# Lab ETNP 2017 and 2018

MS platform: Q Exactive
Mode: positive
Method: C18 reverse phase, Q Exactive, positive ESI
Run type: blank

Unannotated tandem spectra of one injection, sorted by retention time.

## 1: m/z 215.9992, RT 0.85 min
M/Z	abundance
87.9771	1000
105.8561	32
128.8688	32
133.9825	142
134.0714	41
173.9888	685
174.1033	48
175.0340	141
175.0984	74
197.7666	35

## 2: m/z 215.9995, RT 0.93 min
M/Z	abundance
87.9771	1000
133.9824	131
134.0712	41
173.9888	585
175.0341	82
175.0598	36
175.0982	90
199.0972	47

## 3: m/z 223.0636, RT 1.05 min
M/Z	abundance
89.0600	195
96.9722	242
112.8723	178
112.9669	577
130.9777	214
140.9616	709
158.9721	1000
164.0815	462
176.8749	201
181.9878	268
223.0648	404

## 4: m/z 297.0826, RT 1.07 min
M/Z	abundance
121.1012	203
123.0424	268
123.0801	150
125.0209	228
167.9799	138
223.0933	174
239.0899	185
256.2636	303
266.9987	183
279.2301	165
283.0316	1000

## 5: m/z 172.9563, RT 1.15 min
M/Z	abundance
86.0966	23
90.9033	123
90.9768	22
97.0078	22
99.0033	85
122.0193	569
131.9298	103
132.0036	134
145.0354	46
149.9405	357
150.0143	1000
167.9510	33
172.9566	46

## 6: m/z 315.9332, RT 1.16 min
M/Z	abundance
84.9598	320
195.9085	125
209.8763	222
210.9507	507
213.9200	225
223.9039	211
228.9612	269
239.8867	232
241.9143	463
250.9008	129
251.9006	381
268.9121	244
269.9087	1000
292.9127	500

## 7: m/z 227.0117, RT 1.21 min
M/Z	abundance
76.9332	60
100.9568	43
116.9517	346
117.9595	220
118.9674	297
119.9752	642
134.9622	213
135.9701	79
141.9834	155
142.9912	174
145.9541	129
163.9650	1000
181.9755	121
186.9809	171

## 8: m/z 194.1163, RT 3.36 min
M/Z	abundance
82.9333	16
107.0490	20
108.9610	22
111.9684	200
118.9543	15
129.9789	118
130.0166	25
135.0441	354
141.9702	33
142.9779	32
152.9950	14
156.9575	12
170.9732	73
194.1171	1000

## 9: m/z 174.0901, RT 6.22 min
M/Z	abundance
83.0003	31
87.0554	40
92.0369	322
93.0449	31
106.0525	106
108.0556	38
111.0554	109
132.0558	121
133.0635	1000
134.0712	43
136.0508	38
147.0667	48
147.0791	41
174.0901	792

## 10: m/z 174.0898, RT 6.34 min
M/Z	abundance
87.0555	42
92.0369	321
106.0528	77
108.0557	37
111.0554	112
120.0559	30
132.0555	125
133.0635	1000
134.0713	72
136.0506	44
147.0665	65
147.0790	54
150.0660	48
174.0902	806

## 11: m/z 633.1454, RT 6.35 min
M/Z	abundance
91.0577	166
93.0545	70
225.0617	57
287.0069	90
288.0079	64
301.0593	100
302.0593	80
356.0703	54
357.0692	97
358.0699	160
359.0684	127
360.0701	81
362.0285	58
633.1505	1000

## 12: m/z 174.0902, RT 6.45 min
M/Z	abundance
92.0369	348
105.0449	24
106.0527	116
107.0479	26
108.0557	26
111.0553	97
132.0558	102
133.0635	1000
134.0710	43
136.0506	27
147.0668	42
147.0793	61
150.0664	26
174.0902	785

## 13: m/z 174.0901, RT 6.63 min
M/Z	abundance
83.0004	27
87.0553	32
92.0369	350
106.0527	102
108.0557	34
111.0553	91
132.0557	97
133.0635	1000
134.0711	39
136.0508	32
147.0667	36
147.0793	55
150.0663	31
174.0902	855

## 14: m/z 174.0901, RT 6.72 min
M/Z	abundance
92.0370	297
96.0320	24
106.0526	88
108.0557	30
111.0553	96
120.0557	36
132.0557	103
133.0635	1000
134.0714	43
136.0507	27
147.0666	71
147.0792	55
150.0663	32
174.0902	863

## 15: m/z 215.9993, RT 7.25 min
M/Z	abundance
87.9771	1000
132.0688	46
133.9828	85
134.0712	171
136.8522	47
148.0875	89
172.8988	55
173.9885	615
175.0348	102
175.0979	274
175.1232	50
176.1057	119
199.0978	76

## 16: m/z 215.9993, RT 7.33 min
M/Z	abundance
87.9771	1000
133.9826	110
134.0714	132
148.0863	48
173.9887	654
175.0339	66
175.0849	63
175.0979	263
176.1057	41
199.0989	59

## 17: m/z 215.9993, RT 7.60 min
M/Z	abundance
87.9771	1000
134.0713	177
148.0872	64
173.9888	664
174.1027	90
175.0342	67
175.0839	63
175.0974	298
175.1230	47
176.1054	100
189.1125	65

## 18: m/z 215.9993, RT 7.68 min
M/Z	abundance
87.9771	1000
107.0604	45
126.9715	40
133.0761	47
133.9821	47
134.0714	122
138.1022	41
148.0869	40
173.9887	763
175.0338	73
175.0979	293
176.1062	61
189.1145	41
193.0052	46

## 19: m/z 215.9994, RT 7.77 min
M/Z	abundance
87.9771	1000
134.0711	139
148.0861	42
158.0715	44
173.9888	612
175.0348	95
175.0979	236
175.1232	35
176.1064	80
185.0849	34
199.0987	36

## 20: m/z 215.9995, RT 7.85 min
M/Z	abundance
87.9771	1000
134.0715	157
137.9161	49
161.0810	46
173.0826	63
173.9888	707
174.1026	54
175.0350	65
175.0589	52
175.0851	39
175.0979	310
176.1059	118
189.1133	55

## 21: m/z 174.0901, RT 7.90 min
M/Z	abundance
87.0554	24
90.9767	45
92.0370	312
106.0527	64
111.0553	60
120.0560	23
132.0561	84
132.9873	54
133.0371	25
133.0635	1000
147.0672	25
147.0791	56
150.0662	36
174.0901	781

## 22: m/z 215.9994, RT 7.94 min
M/Z	abundance
87.9771	1000
101.8726	43
101.9395	42
107.0600	48
134.0716	135
134.9214	40
146.1620	39
148.0870	51
173.9888	633
174.1027	56
175.0340	90
175.0979	226
176.1064	66
199.0974	53

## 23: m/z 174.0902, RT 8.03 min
M/Z	abundance
90.9765	53
92.0370	356
93.0446	22
106.0527	69
111.0557	46
132.0559	73
132.9873	57
133.0635	1000
147.0663	28
147.0789	27
165.0083	21
174.0901	689
